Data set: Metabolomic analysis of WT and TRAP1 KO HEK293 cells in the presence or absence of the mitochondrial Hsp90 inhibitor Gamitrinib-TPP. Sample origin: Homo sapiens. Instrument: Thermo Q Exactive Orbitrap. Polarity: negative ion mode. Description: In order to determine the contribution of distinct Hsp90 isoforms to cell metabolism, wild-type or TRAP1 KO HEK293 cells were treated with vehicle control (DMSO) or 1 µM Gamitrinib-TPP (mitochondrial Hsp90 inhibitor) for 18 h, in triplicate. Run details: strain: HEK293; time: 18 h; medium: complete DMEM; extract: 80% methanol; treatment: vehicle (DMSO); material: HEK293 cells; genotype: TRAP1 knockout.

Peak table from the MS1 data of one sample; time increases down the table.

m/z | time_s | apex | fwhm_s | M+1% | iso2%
239.060 | 127 | 1.2e5 | 17 | - | -
445.200 | 127 | 8.4e4 | 12 | - | -
91.030 | 127 | 8.0e4 | 5 | - | -
379.252 | 127 | 5.0e4 | 14 | - | -
365.267 | 127 | 4.0e4 | 11 | - | -
421.156 | 127 | 3.8e4 | 10 | - | -
329.249 | 127 | 3.5e4 | 14 | - | -
305.249 | 127 | 3.5e4 | 12 | - | -
211.134 | 127 | 3.3e4 | 19 | - | -
838.577 | 127 | 3.0e4 | 11 | - | -
864.594 | 127 | 2.8e4 | 7 | - | -
294.982 | 127 | 2.5e4 | 9 | - | -
830.605 | 127 | 2.5e4 | 7 | - | -
163.004 | 127 | 2.3e4 | 62 | - | -
445.187 | 127 | 2.3e4 | 7 | - | -
337.236 | 128 | 5.6e4 | 15 | - | -
317.251 | 128 | 4.6e4 | 14 | - | -
155.010 | 128 | 3.7e4 | 10 | - | -
315.254 | 128 | 3.4e4 | 26 | - | -
301.218 | 128 | 2.6e4 | 10 | - | -
95.980 | 128 | 2.6e4 | 58 | - | -
351.221 | 130 | 8.0e4 | 15 | - | -
353.049 | 130 | 7.5e4 | 13 | - | -
267.233 | 131 | 8.2e4 | 11 | - | -
141.023 | 131 | 4.4e4 | 48 | - | -
251.202 | 131 | 4.3e4 | 9 | - | -
277.218 | 131 | 3.1e4 | 11 | - | -
93.021 | 131 | 2.5e4 | 221 | - | -
241.218 | 132 | 1.4e5 | 14 | 17 | -
297.244 | 132 | 1.3e5 | 15 | 24 | -
91.030 | 132 | 7.4e4 | 13 | - | -
239.129 | 132 | 7.2e4 | 10 | - | -
683.592 | 132 | 2.7e4 | 27 | - | -
150.056 | 132 | 2.3e4 | 15 | - | -
249.186 | 133 | 8.9e4 | 11 | - | -
761.595 | 133 | 3.8e4 | 18 | - | -
447.135 | 133 | 3.0e4 | 8 | - | -
165.041 | 135 | 6.9e4 | 32 | - | -
223.171 | 135 | 5.8e4 | 12 | - | -
133.014 | 135 | 3.2e4 | 43 | - | -
239.202 | 135 | 2.9e4 | 8 | - | -
235.170 | 135 | 2.6e4 | 6 | - | -
269.212 | 136 | 1.4e5 | 14 | 17 | -
277.181 | 136 | 1.3e5 | 13 | 21 | -
225.186 | 136 | 7.3e4 | 13 | - | -
155.010 | 136 | 3.1e4 | 5 | - | -
125.061 | 136 | 2.4e4 | 61 | - | -
213.186 | 137 | 9.7e4 | 13 | - | -
277.166 | 137 | 6.8e4 | 12 | - | -
144.041 | 137 | 6.4e4 | 326 | - | -
299.259 | 137 | 5.5e4 | 15 | - | -
173.025 | 137 | 4.9e4 | 8 | - | -
219.031 | 137 | 3.1e4 | 8 | - | -
83.050 | 137 | 3.0e4 | 14 | - | -
293.176 | 138 | 1.8e5 | 13 | 21 | -
299.202 | 138 | 3.1e4 | 10 | - | -
225.062 | 138 | 2.9e4 | 16 | - | -
179.071 | 140 | 2.5e4 | 20 | - | -
232.925 | 141 | 2.1e5 | 5 | - | -
194.906 | 141 | 1.2e5 | 56 | - | -
229.145 | 141 | 7.0e4 | 11 | - | -
155.010 | 141 | 2.4e4 | 7 | - | -
271.228 | 142 | 9.8e4 | 13 | - | -
193.091 | 142 | 5.4e4 | 11 | - | -
197.155 | 142 | 3.5e4 | 13 | - | -
195.139 | 142 | 3.4e4 | 11 | - | -
241.108 | 142 | 2.5e4 | 9 | - | -
185.155 | 144 | 1.6e5 | 12 | 13 | -
199.077 | 144 | 5.0e4 | 15 | - | -
141.012 | 144 | 4.9e4 | 38 | - | -
244.138 | 144 | 3.4e4 | 9 | - | -
367.065 | 146 | 1.4e5 | 12 | 25 | -
255.010 | 148 | 3.8e4 | 8 | - | -
141.022 | 149 | 4.3e4 | 120 | - | -
230.997 | 149 | 3.4e4 | 11 | - | -
91.030 | 152 | 7.3e4 | 15 | - | -
126.996 | 152 | 3.0e4 | 21 | - | -
155.010 | 152 | 2.5e4 | 8 | - | -
253.145 | 152 | 2.4e4 | 7 | - | -
169.123 | 154 | 3.5e4 | 19 | - | -
249.032 | 154 | 3.2e4 | 8 | - | -
349.187 | 157 | 3.5e4 | 11 | - | -
144.046 | 158 | 4.6e4 | 12 | - | -
264.161 | 158 | 2.5e4 | 101 | - | -
149.061 | 160 | 2.7e4 | 13 | - | -
91.030 | 161 | 7.0e4 | 7 | - | -
155.108 | 161 | 5.3e4 | 12 | - | -
305.161 | 161 | 5.1e4 | 9 | - | -
155.010 | 161 | 2.7e4 | 19 | - | -
270.117 | 162 | 2.7e4 | 9 | - | -
329.234 | 162 | 2.5e4 | 20 | - | -
128.032 | 162 | 2.4e4 | 7 | - | -
248.973 | 164 | 4.2e4 | 44 | - | -
201.113 | 165 | 4.2e4 | 13 | - | -
297.134 | 166 | 4.6e4 | 13 | - | -
277.018 | 166 | 4.5e4 | 11 | - | -
162.960 | 166 | 2.5e4 | 129 | - | -
357.156 | 169 | 3.8e4 | 15 | - | -
162.042 | 172 | 3.0e4 | 64 | - | -
261.134 | 172 | 2.9e4 | 12 | - | -
